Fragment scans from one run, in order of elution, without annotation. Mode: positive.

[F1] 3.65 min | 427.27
73.8806   3.2 / 114.0913   6.6 / 121.0281   3.4 / 133.1000   3.4 / 229.0486   3.5 / 270.3301   2.9 / 427.2663   100.0

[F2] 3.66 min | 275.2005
81.0703   52.5 / 91.0545   41.6 / 93.0703   34.0 / 95.0858   34.4 / 105.0701   78.0 / 107.0856   31.7 / 119.0855   72.5 / 121.1011   23.5 / 131.0852   25.2 / 133.1010   100.0 / 145.1010   34.7 / 147.1166   48.0 / 159.1164   27.5 / 275.2000   79.7

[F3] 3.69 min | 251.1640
67.0549   26.3 / 81.0702   49.2 / 95.0858   47.6 / 105.0700   33.4 / 107.0857   47.2 / 119.0856   26.6 / 121.1011   36.8 / 145.1011   55.2 / 149.0958   29.7 / 151.0751   100.0 / 163.1477   33.0 / 187.1481   60.0 / 205.1585   89.6 / 233.1538   44.7

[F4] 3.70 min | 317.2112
95.0858   84.1 / 169.1011   55.6 / 171.1167   52.5 / 183.1166   64.7 / 197.0959   43.9 / 197.1325   57.8 / 211.1116   61.9 / 211.1476   38.2 / 215.1065   72.0 / 229.1219   41.5 / 239.1793   44.0 / 253.1949   100.0 / 281.1897   97.7 / 299.2002   93.5

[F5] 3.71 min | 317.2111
95.0858   100.0 / 157.1010   38.2 / 169.1009   62.4 / 171.1166   52.8 / 183.1166   71.4 / 197.0958   42.6 / 197.1322   66.3 / 211.1116   69.4 / 215.1063   73.7 / 229.1219   48.8 / 239.1789   43.4 / 253.1947   89.0 / 281.1895   98.7 / 299.2001   79.6

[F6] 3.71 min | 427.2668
53.0427   2.0 / 59.0520   2.3 / 60.9695   1.9 / 63.0415   2.0 / 78.9574   2.5 / 81.0699   1.9 / 107.0858   2.4 / 209.2107   2.1 / 232.8733   2.4 / 287.7624   2.0 / 409.0990   2.2 / 427.2664   100.0

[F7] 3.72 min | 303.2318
71.0496   54.5 / 81.0703   100.0 / 93.0701   40.9 / 95.0858   38.8 / 105.0702   49.0 / 107.0857   50.4 / 109.0649   45.9 / 119.0856   45.8 / 121.1012   41.3 / 127.1116   67.3 / 133.1010   74.7 / 145.1012   40.8 / 163.1113   54.6 / 217.1584   39.3

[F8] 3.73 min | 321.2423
69.0341   39.9 / 71.0497   41.7 / 81.0703   75.2 / 93.0703   36.5 / 99.0807   35.7 / 107.0858   48.8 / 109.0650   43.0 / 125.0960   55.7 / 127.1117   47.3 / 133.1011   53.0 / 141.0909   33.2 / 151.1116   100.0 / 165.1273   41.1 / 193.1585   58.3

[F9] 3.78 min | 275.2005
81.0702   55.0 / 105.0700   79.8 / 107.0493   41.5 / 109.1016   51.3 / 119.0855   78.9 / 133.0647   46.4 / 133.1009   93.3 / 145.1007   42.1 / 147.0799   97.9 / 147.1165   73.0 / 159.0801   43.3 / 173.0959   76.8 / 229.1583   100.0 / 275.1996   74.2

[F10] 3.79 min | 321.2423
69.0340   27.8 / 71.0496   42.3 / 81.0703   62.2 / 99.0807   28.6 / 107.0853   37.3 / 109.0649   38.6 / 123.1166   29.2 / 125.0958   39.4 / 127.1116   35.1 / 133.1009   60.1 / 141.0909   28.6 / 151.1113   100.0 / 165.1270   39.3 / 193.1582   46.6

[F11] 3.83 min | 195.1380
67.0548   50.4 / 79.0546   32.0 / 81.0339   64.4 / 81.0703   100.0 / 83.0496   25.8 / 91.0546   31.6 / 93.0702   81.3 / 95.0859   64.6 / 107.0858   44.5 / 121.1010   30.7 / 133.1010   38.0 / 135.1167   57.7 / 149.1322   26.3 / 159.1167   28.6

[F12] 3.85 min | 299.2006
95.0856   29.2 / 111.0805   25.0 / 123.1165   49.7 / 163.0752   100.0 / 173.0959   25.6 / 187.1122   59.0 / 203.1062   31.6 / 211.1125   44.6 / 213.1271   47.9 / 215.1066   25.9 / 225.1267   35.9 / 229.1222   25.4 / 281.1897   35.3 / 299.1990   58.0

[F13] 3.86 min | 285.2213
95.0858   37.1 / 131.0854   59.3 / 145.1010   35.4 / 157.1010   39.7 / 159.1166   46.3 / 173.1323   56.3 / 183.1167   40.6 / 197.1322   57.3 / 199.1479   45.6 / 211.1477   48.5 / 215.1427   40.1 / 230.1660   46.8 / 267.2104   100.0 / 285.2209   59.0

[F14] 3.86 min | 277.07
55.0185   12.0 / 67.0548   14.0 / 81.0703   17.8 / 93.0702   22.0 / 95.0857   13.0 / 107.0858   13.4 / 111.0805   23.1 / 121.1013   11.0 / 216.0414   35.2 / 219.0285   14.5 / 244.0362   10.9 / 247.0235   27.1 / 262.0469   100.0 / 277.0703   75.3

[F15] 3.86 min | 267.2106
95.0859   26.6 / 107.0857   22.4 / 121.1013   22.1 / 131.0855   23.6 / 145.1012   22.8 / 159.1165   25.9 / 169.1013   26.9 / 171.1166   22.1 / 183.1167   33.5 / 185.1326   34.2 / 197.1323   64.2 / 211.1481   47.2 / 225.1633   33.7 / 267.2105   100.0

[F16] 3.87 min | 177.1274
67.0548   7.8 / 79.0546   12.1 / 81.0703   23.0 / 91.0546   9.2 / 93.0702   26.6 / 95.0858   10.7 / 107.0857   16.7 / 117.0700   10.0 / 121.1012   18.5 / 131.0854   15.4 / 133.1011   24.5 / 149.1324   15.4 / 159.1166   36.4 / 177.1272   100.0

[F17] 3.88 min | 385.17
72.9375   12.8 / 90.9479   13.6 / 201.0361   11.2 / 229.0516   55.0 / 237.0567   11.7 / 241.0508   14.8 / 249.0566   15.6 / 253.0520   12.9 / 255.0666   17.1 / 257.0827   30.2 / 267.0672   100.0 / 271.0630   15.9 / 285.0783   53.7 / 349.1453   25.6

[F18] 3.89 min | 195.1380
67.0548   54.0 / 79.0547   33.1 / 81.0340   61.6 / 81.0703   100.0 / 83.0496   26.8 / 91.0545   27.5 / 93.0702   63.3 / 95.0859   48.9 / 107.0858   31.5 / 121.0650   22.8 / 133.1011   34.0 / 135.1167   54.9 / 159.1166   24.6 / 195.1376   24.2

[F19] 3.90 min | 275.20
67.0548   26.9 / 81.0704   46.7 / 91.0546   41.8 / 93.0702   42.9 / 95.0858   34.2 / 105.0702   80.8 / 107.0858   33.9 / 119.0856   74.1 / 133.1012   100.0 / 145.1012   36.6 / 147.1167   75.1 / 159.1164   29.4 / 161.1319   24.7 / 275.2002   99.3

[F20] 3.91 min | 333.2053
107.0857   5.8 / 121.1012   12.7 / 147.0804   6.6 / 161.0956   9.0 / 197.0956   13.0 / 251.1790   19.2 / 267.1739   28.5 / 269.1899   26.3 / 285.1848   12.2 / 287.2004   6.2 / 297.1841   12.9 / 300.2080   49.3 / 315.1957   45.5 / 333.2036   100.0

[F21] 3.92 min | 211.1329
55.0549   31.3 / 67.0548   25.1 / 79.0546   23.9 / 81.0339   100.0 / 81.0703   40.6 / 83.0495   38.6 / 83.0860   43.2 / 91.0544   22.6 / 93.0701   23.3 / 95.0495   34.8 / 95.0859   27.6 / 105.0700   23.7 / 119.0855   33.6 / 133.1009   17.7

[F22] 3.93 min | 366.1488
55.9349   3.5 / 72.9377   3.9 / 90.9479   4.1 / 128.9633   2.8 / 146.9734   2.4 / 179.0150   3.3 / 199.0413   2.7 / 215.0357   4.4 / 225.0206   6.3 / 227.0361   10.7 / 243.0310   15.8 / 245.0467   100.0 / 246.0496   3.3 / 263.0555   3.8

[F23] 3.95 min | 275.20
67.0547   30.3 / 69.0704   33.3 / 81.0703   46.6 / 91.0545   47.9 / 93.0703   31.7 / 95.0859   33.2 / 105.0700   79.2 / 107.0857   36.2 / 119.0856   83.0 / 133.1011   100.0 / 145.1010   35.3 / 147.1166   71.4 / 159.1167   28.8 / 275.2001   85.7

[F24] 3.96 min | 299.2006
81.0703   5.3 / 95.0858   5.2 / 107.0856   3.4 / 109.1013   4.9 / 123.1169   22.9 / 135.0803   23.6 / 163.0751   100.0 / 164.0784   4.5 / 165.0909   2.3 / 177.0907   4.5 / 189.0909   4.0 / 203.1063   3.9 / 229.1222   3.2 / 299.2010   2.7

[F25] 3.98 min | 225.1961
55.0547   3.1 / 61.0402   10.3 / 65.0476   1.9 / 83.0859   13.0 / 100.1123   82.1 / 101.1155   2.1 / 143.1177   19.3 / 153.0907   2.3 / 225.1958   100.0

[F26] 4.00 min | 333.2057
64.0947   20.1 / 93.0702   3.2 / 95.0858   3.3 / 111.0806   7.9 / 163.0748   9.3 / 188.1197   12.3 / 212.1191   6.1 / 214.1344   3.3 / 267.1737   100.0 / 268.1770   9.2 / 282.1967   7.2 / 285.1841   6.3 / 300.2075   61.8 / 333.2024   19.6

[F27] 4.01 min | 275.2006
67.0548   26.6 / 81.0703   42.2 / 91.0547   44.2 / 93.0703   32.3 / 95.0858   34.5 / 105.0701   87.2 / 107.0854   28.1 / 119.0855   67.7 / 131.0859   23.9 / 133.1011   100.0 / 145.1005   33.9 / 147.1166   68.6 / 159.1164   28.3 / 275.2003   84.8

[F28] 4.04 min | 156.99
53.9398   5.2 / 72.9376   4.6 / 74.9380   30.5 / 78.9974   5.4 / 92.9483   9.9 / 97.0078   13.3 / 106.9921   34.5 / 110.0714   5.4 / 113.9638   4.0 / 115.9641   100.0 / 125.0025   44.4 / 126.9553   6.9 / 133.9745   20.7 / 142.0776   4.8

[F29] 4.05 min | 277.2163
67.0547   36.5 / 69.0703   29.1 / 79.0548   44.1 / 81.0703   52.2 / 93.0702   100.0 / 95.0859   42.9 / 105.0699   29.1 / 107.0857   63.6 / 119.0856   24.6 / 121.1012   52.7 / 135.1165   28.4 / 147.1163   25.8 / 149.1323   33.2 / 277.2161   26.7

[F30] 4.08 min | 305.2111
81.0701   32.2 / 85.0651   41.1 / 95.0857   42.0 / 107.0855   39.0 / 109.1011   24.8 / 119.0854   37.0 / 133.1009   26.8 / 147.1165   32.9 / 159.1166   36.4 / 189.1632   72.9 / 201.1633   30.3 / 269.1888   26.3 / 287.1998   33.2 / 305.2105   100.0

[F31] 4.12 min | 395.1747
81.0702   2.2 / 98.0967   100.0 / 182.1534   18.7 / 311.1168   58.4 / 312.1198   2.5 / 395.1746   4.1

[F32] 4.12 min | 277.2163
67.0548   50.0 / 69.0705   40.6 / 79.0545   53.3 / 81.0702   77.2 / 93.0702   100.0 / 95.0858   65.4 / 105.0701   41.5 / 107.0857   91.5 / 111.0804   44.6 / 121.1009   62.7 / 133.1013   62.3 / 135.1167   65.2 / 149.1322   39.1 / 277.2159   45.7

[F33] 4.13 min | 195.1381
67.0548   62.8 / 79.0546   34.4 / 81.0339   59.2 / 81.0703   100.0 / 83.0495   25.7 / 91.0545   27.3 / 93.0702   72.6 / 95.0859   42.7 / 107.0858   34.2 / 133.1011   42.1 / 135.1167   55.3 / 149.1324   27.0 / 159.1163   28.4 / 195.1378   26.2

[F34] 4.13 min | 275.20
81.0703   51.3 / 91.0545   60.8 / 93.0702   38.7 / 95.0857   38.3 / 105.0702   96.4 / 107.0858   35.4 / 119.0857   77.9 / 131.0856   30.0 / 133.1011   100.0 / 145.1012   37.8 / 147.1168   73.7 / 159.1171   32.8 / 161.1325   30.6 / 275.2001   93.3

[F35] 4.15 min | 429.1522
101.0521   2.4 / 107.0857   4.4 / 160.0501   3.2 / 171.0785   2.6 / 189.0056   2.8 / 241.0868   3.2 / 366.2330   2.8 / 429.1523   100.0

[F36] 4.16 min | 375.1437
97.0650   36.9 / 159.0443   30.7 / 177.0545   100.0 / 191.0700   65.9 / 201.0544   37.2 / 209.0960   49.1 / 213.0543   46.9 / 214.0626   47.8 / 219.0646   43.8 / 227.1067   40.9 / 237.0906   45.2 / 241.0488   27.3 / 251.1061   34.9 / 255.1014   40.7

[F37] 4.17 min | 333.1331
131.0491   100.0 / 143.0489   19.3 / 159.0802   16.9 / 171.0438   62.2 / 173.0596   11.8 / 177.0545   83.6 / 181.1008   17.6 / 191.0701   53.1 / 199.0390   15.1 / 209.0959   34.0 / 227.1064   28.6 / 231.0652   36.8 / 237.0905   24.3 / 255.1015   11.7

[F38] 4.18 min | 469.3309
64.0015   46.9 / 95.0858   72.3 / 107.0856   64.7 / 109.1015   35.3 / 119.0855   57.7 / 121.1011   75.9 / 133.1010   42.4 / 135.1166   82.2 / 147.1171   35.4 / 149.1320   49.9 / 163.1483   38.0 / 189.1636   100.0 / 203.1790   42.3 / 409.2559   45.9

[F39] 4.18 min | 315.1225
69.0340   9.4 / 131.0491   100.0 / 133.0648   10.9 / 147.0800   18.1 / 181.1007   32.3 / 185.0958   9.4 / 187.0754   9.2 / 191.0710   37.0 / 199.1119   16.4 / 209.0960   43.8 / 227.1065   24.4 / 237.0909   25.0 / 255.1014   25.6 / 283.0949   17.9

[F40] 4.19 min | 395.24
98.0967   100.0 / 182.1537   16.1 / 311.1167   50.3 / 312.1200   4.0 / 335.2179   8.4 / 395.2388   5.4

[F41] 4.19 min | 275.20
67.0547   28.5 / 81.0703   46.2 / 91.0546   43.5 / 93.0702   31.5 / 95.0859   32.6 / 105.0700   64.8 / 107.0858   34.4 / 119.0855   77.7 / 121.1012   24.6 / 131.0857   30.9 / 133.1010   100.0 / 145.1008   36.4 / 147.1165   63.1 / 275.2002   79.9

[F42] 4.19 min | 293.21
65.0492   44.7 / 67.0548   59.5 / 69.0703   45.4 / 81.0702   100.0 / 93.0704   60.5 / 95.0494   44.5 / 95.0859   72.1 / 107.0855   46.5 / 109.0647   46.8 / 119.0856   56.2 / 121.1014   35.4 / 133.1012   46.6 / 137.0962   37.6 / 275.1999   66.7

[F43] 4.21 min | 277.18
55.0549   13.1 / 67.0548   20.6 / 69.0704   16.5 / 79.0546   21.0 / 81.0703   29.2 / 93.0701   38.5 / 95.0858   24.2 / 107.0857   25.0 / 121.1012   20.3 / 133.1010   13.7 / 135.1166   17.4 / 137.0595   100.0 / 147.1165   13.1 / 149.1321   12.8

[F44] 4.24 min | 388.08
313.0341   8.3 / 326.0420   3.0 / 327.0500   3.2 / 328.0575   2.5 / 330.0373   5.0 / 331.0443   4.8 / 341.0293   4.6 / 343.0447   2.8 / 345.0604   4.7 / 356.0529   18.7 / 359.0399   100.0 / 359.0742   3.6 / 373.0556   6.8 / 374.0634   87.2

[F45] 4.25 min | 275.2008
67.0549   33.8 / 81.0704   49.0 / 91.0547   51.5 / 93.0704   35.5 / 95.0860   35.7 / 105.0703   96.3 / 107.0860   32.8 / 119.0858   91.9 / 133.1013   100.0 / 145.1012   37.0 / 147.1169   83.2 / 159.1170   29.3 / 226.0131   91.4 / 275.2006   99.0

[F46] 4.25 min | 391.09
149.0233   16.1 / 314.0373   6.1 / 328.0523   3.9 / 332.0483   5.9 / 342.0326   5.0 / 357.0563   16.3 / 358.0591   5.1 / 359.0389   11.5 / 360.0433   100.0 / 361.0452   32.2 / 374.0630   4.8 / 375.0668   77.9 / 376.0689   28.4 / 391.0933   4.1

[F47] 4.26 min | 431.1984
119.0602   2.7 / 195.0917   9.7 / 220.0869   100.0 / 221.0907   7.1 / 237.1134   24.8 / 238.1167   2.3 / 313.1448   54.0 / 314.1490   5.4 / 431.1979   88.6

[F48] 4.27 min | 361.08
286.0424   6.4 / 300.0586   7.0 / 301.0654   5.8 / 302.0366   5.4 / 314.0377   15.1 / 328.0556   6.0 / 329.0612   58.3 / 330.0321   18.8 / 330.0646   13.3 / 331.0344   7.2 / 344.0497   14.3 / 345.0560   100.0 / 346.0581   30.0 / 361.0818   23.4

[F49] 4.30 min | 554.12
121.0286   5.0 / 167.0337   7.6 / 325.0706   2.8 / 349.0708   8.7 / 387.0860   6.9 / 388.0895   3.1 / 391.0811   28.0 / 392.0852   9.1 / 417.0602   48.7 / 418.0636   21.8 / 435.0701   6.7 / 511.1028   8.4 / 512.1060   5.4 / 554.1161   100.0

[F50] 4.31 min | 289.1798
55.0550   8.0 / 57.0341   21.0 / 67.0548   7.5 / 79.0546   7.3 / 81.0702   6.6 / 107.0493   6.9 / 119.0856   12.2 / 121.0648   6.8 / 135.0802   10.4 / 147.0800   7.4 / 159.0802   27.2 / 233.1531   8.8 / 271.1692   14.7 / 289.1793   100.0

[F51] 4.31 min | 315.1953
81.0703   5.4 / 121.1014   12.8 / 123.1168   14.7 / 135.0804   8.0 / 147.0802   7.7 / 163.0752   82.6 / 165.1272   100.0 / 175.0749   5.5 / 177.0906   5.8 / 189.0908   26.9 / 229.1221   13.4 / 297.1846   7.0 / 300.0622   11.2 / 315.1922   7.2

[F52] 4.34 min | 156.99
53.9397   3.9 / 72.9377   3.6 / 74.9380   32.0 / 78.9974   4.5 / 92.9484   10.4 / 97.0079   12.1 / 106.9921   25.6 / 110.0714   3.1 / 113.9636   3.8 / 115.9641   100.0 / 125.0025   37.8 / 126.9552   5.0 / 133.9745   20.6 / 142.0774   2.8

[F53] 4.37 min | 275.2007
69.0703   35.9 / 81.0703   40.4 / 91.0545   48.2 / 93.0703   39.4 / 95.0858   34.5 / 105.0700   81.0 / 107.0856   35.0 / 119.0856   97.5 / 131.0855   42.1 / 133.1010   100.0 / 145.1009   44.4 / 147.1167   81.6 / 159.1167   34.2 / 275.2002   95.7

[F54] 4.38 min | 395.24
98.0966   100.0 / 182.1539   14.9 / 235.1295   5.2 / 294.0898   3.6 / 311.1165   50.9 / 312.1190   2.3 / 335.2191   9.7

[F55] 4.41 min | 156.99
53.9398   4.0 / 72.9376   3.8 / 74.9380   30.2 / 78.9976   4.4 / 92.9483   10.2 / 97.0078   10.9 / 106.9921   23.9 / 110.0715   3.7 / 113.9638   3.7 / 115.9641   100.0 / 125.0025   32.8 / 126.9555   4.8 / 133.9504   2.9 / 133.9745   19.5

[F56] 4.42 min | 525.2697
57.0705   100.0 / 63.9203   18.3 / 109.1014   12.1 / 127.1117   18.8 / 187.0749   16.3 / 191.0702   9.3 / 193.0857   8.3 / 207.1006   7.3 / 239.0889   8.9 / 317.1384   7.9 / 363.1439   10.3 / 463.2321   20.5 / 507.2582   61.3 / 508.2620   11.9

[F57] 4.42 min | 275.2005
55.0549   30.9 / 67.0548   36.7 / 81.0703   45.4 / 91.0546   45.1 / 93.0702   39.0 / 95.0859   35.9 / 105.0701   84.0 / 107.0857   37.0 / 119.0856   71.4 / 133.1011   70.3 / 145.1008   34.5 / 147.1166   71.6 / 159.1164   29.3 / 275.2000   100.0

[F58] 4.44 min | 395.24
96.0809   3.4 / 98.0967   100.0 / 99.1001   2.3 / 182.1537   14.4 / 235.1296   3.9 / 294.0908   2.2 / 311.1168   56.4 / 312.1200   4.4 / 335.2192   9.4

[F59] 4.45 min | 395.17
98.0966   100.0 / 182.1535   16.3 / 195.0990   14.1 / 294.0889   3.4 / 311.1165   50.6 / 312.1202   2.2 / 335.2192   10.5

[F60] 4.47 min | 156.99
53.9397   3.2 / 72.9376   4.1 / 74.9380   32.6 / 78.9974   6.1 / 92.9483   10.1 / 97.0078   10.9 / 106.9920   24.4 / 110.0713   3.6 / 113.9637   3.4 / 114.9658   3.1 / 115.9641   100.0 / 125.0024   32.9 / 126.9552   4.6 / 133.9744   20.4

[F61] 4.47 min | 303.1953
81.0702   1.0 / 93.0703   1.0 / 95.0856   1.5 / 99.0801   1.0 / 109.1014   1.1 / 121.1013   2.8 / 133.1009   0.9 / 149.0593   15.9 / 187.1116   1.2 / 199.1115   12.7 / 208.8828   1.4 / 226.8928   2.7 / 267.1737   1.2 / 303.1949   100.0

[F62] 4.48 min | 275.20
67.0547   35.9 / 81.0702   30.4 / 91.0545   33.1 / 93.0701   36.6 / 95.0858   37.4 / 105.0700   72.6 / 107.0859   38.1 / 119.0855   76.2 / 131.0857   35.2 / 133.1010   92.7 / 145.1012   31.4 / 147.1166   69.2 / 159.1166   35.4 / 275.1997   100.0

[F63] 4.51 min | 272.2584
57.0705   18.1 / 58.0658   33.3 / 71.0860   10.5 / 85.1014   4.9 / 104.0708   57.0 / 105.0336   3.5 / 272.2580   100.0

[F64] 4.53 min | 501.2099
65.0859   2.0 / 341.1366   17.2 / 385.1256   100.0 / 386.1307   11.7 / 501.2097   75.8

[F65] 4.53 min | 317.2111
60.0451   19.9 / 63.8924   21.0 / 107.0856   18.5 / 135.0803   18.3 / 147.1165   16.5 / 171.1166   47.3 / 175.1114   17.3 / 197.1323   22.4 / 199.1116   100.0 / 199.1481   20.5 / 211.1474   19.4 / 253.1951   40.2 / 271.2064   15.9 / 299.2007   39.0

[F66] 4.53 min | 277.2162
67.0548   41.0 / 69.0705   29.6 / 79.0547   46.9 / 81.0703   64.0 / 93.0702   100.0 / 95.0859   53.8 / 107.0858   77.2 / 109.1014   28.2 / 119.0857   29.4 / 121.1012   64.6 / 133.1010   30.9 / 135.1167   61.6 / 147.1167   28.5 / 149.1324   34.3

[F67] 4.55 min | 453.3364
81.0703   50.8 / 95.0858   77.0 / 107.0857   75.5 / 109.1014   60.3 / 119.0856   79.0 / 121.1012   66.5 / 133.1012   56.1 / 147.1166   46.2 / 159.1167   58.4 / 173.1321   44.3 / 187.1479   58.6 / 189.1636   79.0 / 201.1635   100.0 / 215.1793   44.7

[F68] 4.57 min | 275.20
81.0704   38.7 / 91.0545   40.2 / 93.0701   37.2 / 95.0858   41.6 / 105.0700   69.9 / 107.0856   31.3 / 119.0856   76.3 / 131.0857   27.1 / 133.1011   76.2 / 145.1010   27.6 / 147.1168   76.6 / 159.1168   35.4 / 161.1324   25.1 / 275.2004   100.0

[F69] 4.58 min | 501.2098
65.0504   10.7 / 65.0531   73.2 / 385.1252   100.0 / 501.2085   59.5

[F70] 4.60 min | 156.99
53.9398   2.7 / 72.9377   3.8 / 74.9380   31.2 / 78.9975   4.5 / 92.9484   10.1 / 97.0079   11.0 / 106.9922   23.6 / 110.0714   3.7 / 113.9638   2.8 / 115.9642   100.0 / 125.0026   30.4 / 126.9553   4.1 / 133.9745   19.7 / 142.0774   3.1

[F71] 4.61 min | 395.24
57.0705   3.2 / 81.0701   3.7 / 98.0967   100.0 / 182.1537   13.8 / 195.0988   9.8 / 311.1169   46.4 / 312.1187   3.6 / 335.2173   4.3 / 395.2427   6.3

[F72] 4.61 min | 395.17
96.0812   2.1 / 98.0966   100.0 / 182.1536   13.1 / 195.0991   7.8 / 311.1168   54.1 / 312.1216   3.3 / 335.2168   4.9

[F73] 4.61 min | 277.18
67.0548   42.4 / 69.0704   32.6 / 79.0546   39.2 / 81.0703   62.0 / 93.0702   100.0 / 95.0858   46.5 / 107.0857   67.5 / 119.0855   32.0 / 121.1011   53.6 / 133.1011   36.7 / 135.0804   32.9 / 135.1167   48.7 / 161.0958   70.2 / 175.1115   60.2

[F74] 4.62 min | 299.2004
93.0702   31.7 / 95.0857   40.3 / 107.0859   40.2 / 119.0857   37.0 / 121.1013   50.9 / 133.1011   71.5 / 145.1012   100.0 / 147.1168   32.6 / 151.1120   40.6 / 161.0961   60.9 / 183.1162   34.6 / 217.1580   37.4 / 271.2057   75.3 / 299.1999   40.7

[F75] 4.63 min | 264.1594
57.0705   15.6 / 81.0702   2.3 / 93.0337   5.4 / 95.0494   21.1 / 111.0443   11.1 / 123.0441   94.7 / 124.0476   3.3 / 149.0232   25.5 / 166.0497   100.0 / 167.0530   3.1 / 264.1589   14.1

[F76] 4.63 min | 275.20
67.0548   32.0 / 69.0705   29.3 / 81.0703   49.5 / 91.0544   44.3 / 93.0701   42.7 / 95.0858   37.6 / 105.0701   83.0 / 107.0854   33.2 / 119.0855   77.4 / 133.1012   88.5 / 145.1010   42.9 / 147.1167   66.1 / 159.1170   35.1 / 275.2000   100.0

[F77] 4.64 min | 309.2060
55.0549   24.5 / 67.0548   33.5 / 71.0861   27.9 / 79.0547   31.0 / 81.0702   29.5 / 93.0702   22.6 / 95.0495   22.8 / 95.0859   100.0 / 97.1014   23.5 / 99.0807   24.6 / 107.0857   26.0 / 123.0804   29.0 / 125.0959   25.4 / 291.1955   32.8

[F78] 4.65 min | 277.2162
67.0548   46.2 / 69.0704   38.0 / 79.0547   55.8 / 81.0703   56.8 / 93.0702   100.0 / 95.0859   47.9 / 105.0701   31.6 / 107.0857   71.7 / 119.0857   36.2 / 121.1013   54.6 / 133.1010   34.9 / 135.1168   47.8 / 147.1165   27.6 / 277.2160   28.8

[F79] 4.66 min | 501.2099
133.0399   2.3 / 385.1255   100.0 / 386.1281   10.7 / 428.5002   2.2 / 501.2098   62.3

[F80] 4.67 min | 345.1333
95.0494   36.2 / 97.0285   42.7 / 121.0647   60.0 / 131.0852   35.2 / 147.0804   91.4 / 157.1015   30.1 / 159.0802   55.6 / 175.0753   100.0 / 185.0959   56.9 / 193.0855   45.4 / 203.0704   39.2 / 213.0908   35.6 / 225.1269   43.2 / 253.1221   45.9

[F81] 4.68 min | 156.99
53.9397   3.1 / 72.9376   3.6 / 74.9380   31.7 / 78.9974   4.8 / 92.9484   10.6 / 97.0078   9.6 / 106.9921   20.9 / 110.0715   3.2 / 113.9637   3.0 / 114.9657   2.3 / 115.9641   100.0 / 125.0025   26.4 / 126.9553   3.1 / 133.9745   19.9

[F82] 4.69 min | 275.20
67.0548   34.3 / 81.0703   48.6 / 91.0545   52.7 / 93.0700   45.1 / 95.0858   38.0 / 105.0701   89.1 / 107.0857   45.6 / 119.0856   75.1 / 131.0854   30.2 / 133.1011   92.5 / 145.1013   40.5 / 147.1165   75.3 / 159.1168   37.4 / 275.2000   100.0

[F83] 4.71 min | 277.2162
67.0547   42.5 / 69.0704   32.5 / 79.0546   52.8 / 81.0702   48.4 / 93.0702   100.0 / 95.0858   40.2 / 105.0701   31.0 / 107.0857   55.1 / 119.0857   35.6 / 121.1011   45.2 / 133.1010   29.0 / 135.1166   39.9 / 147.1164   28.9 / 277.2162   36.1

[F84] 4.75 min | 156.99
72.9376   2.8 / 74.9380   31.6 / 78.9974   3.5 / 92.9484   9.3 / 97.0079   8.4 / 106.9921   20.2 / 110.0714   3.2 / 113.9639   2.6 / 114.9650   2.8 / 115.9641   100.0 / 125.0025   26.6 / 126.9554   3.1 / 133.9745   19.7 / 142.0776   2.2

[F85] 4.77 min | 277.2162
67.0548   52.3 / 69.0704   29.9 / 79.0547   56.2 / 81.0703   67.3 / 93.0703   100.0 / 95.0858   59.1 / 105.0698   32.1 / 107.0857   81.5 / 109.1013   39.0 / 119.0857   36.7 / 121.1010   58.4 / 133.1009   32.6 / 135.1167   53.3 / 277.2165   44.5

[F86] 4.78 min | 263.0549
93.0703   2.3 / 123.0444   4.4 / 174.0310   11.6 / 190.0252   5.9 / 192.0411   4.6 / 205.0132   4.8 / 220.0366   11.9 / 230.0210   15.2 / 233.0079   12.2 / 248.0313   100.0 / 249.0346   8.0 / 263.0547   77.8

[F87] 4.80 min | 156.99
53.9397   2.5 / 72.9376   2.4 / 74.9380   32.7 / 78.9975   3.7 / 92.9484   11.2 / 97.0079   8.8 / 106.9921   21.6 / 110.0715   3.0 / 113.9637   2.6 / 114.9652   2.7 / 115.9642   100.0 / 125.0025   26.8 / 126.9554   3.3 / 133.9746   21.9

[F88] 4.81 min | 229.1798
57.0342   54.7 / 57.0705   62.0 / 67.0548   32.8 / 69.0704   12.0 / 71.0861   100.0 / 81.0703   44.7 / 85.1016   58.3 / 89.0599   14.3 / 95.0858   59.3 / 103.0756   11.4 / 109.1014   26.8 / 155.1431   13.9 / 173.1535   15.1 / 229.1767   23.3

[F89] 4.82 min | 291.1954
57.0706   93.9 / 63.8876   33.7 / 67.0548   29.9 / 79.0546   25.7 / 81.0704   30.4 / 85.0652   100.0 / 93.0702   28.7 / 95.0493   27.2 / 107.0495   26.3 / 109.1012   37.5 / 119.0856   28.6 / 137.0961   36.6 / 207.1378   28.3 / 291.1955   31.8

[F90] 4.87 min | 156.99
72.9376   2.8 / 74.9380   31.4 / 78.9975   3.6 / 92.9484   10.4 / 97.0079   8.4 / 106.9921   18.3 / 110.0714   2.8 / 113.9637   2.4 / 115.9642   100.0 / 116.9727   2.1 / 125.0025   24.1 / 126.9554   2.5 / 133.9745   20.4

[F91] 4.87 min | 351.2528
81.0704   48.7 / 91.0546   33.8 / 93.0703   44.3 / 95.0857   34.5 / 105.0697   41.2 / 119.0853   46.1 / 121.1010   37.2 / 133.1010   58.0 / 135.1167   55.4 / 147.1167   100.0 / 149.1324   46.3 / 159.1167   42.1 / 161.1320   44.6 / 259.2052   80.4

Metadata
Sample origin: Euphorbiaceae
Acquired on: Q-Exactive Plus
Preparation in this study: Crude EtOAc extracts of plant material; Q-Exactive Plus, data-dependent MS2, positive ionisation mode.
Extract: ethyl acetate
Method: Q-Exactive Plus, ddMS2, positive mode
Setting: New Caledonia
Material: plant crude extract
Title: New Caledonian Euphorbiaceae part1
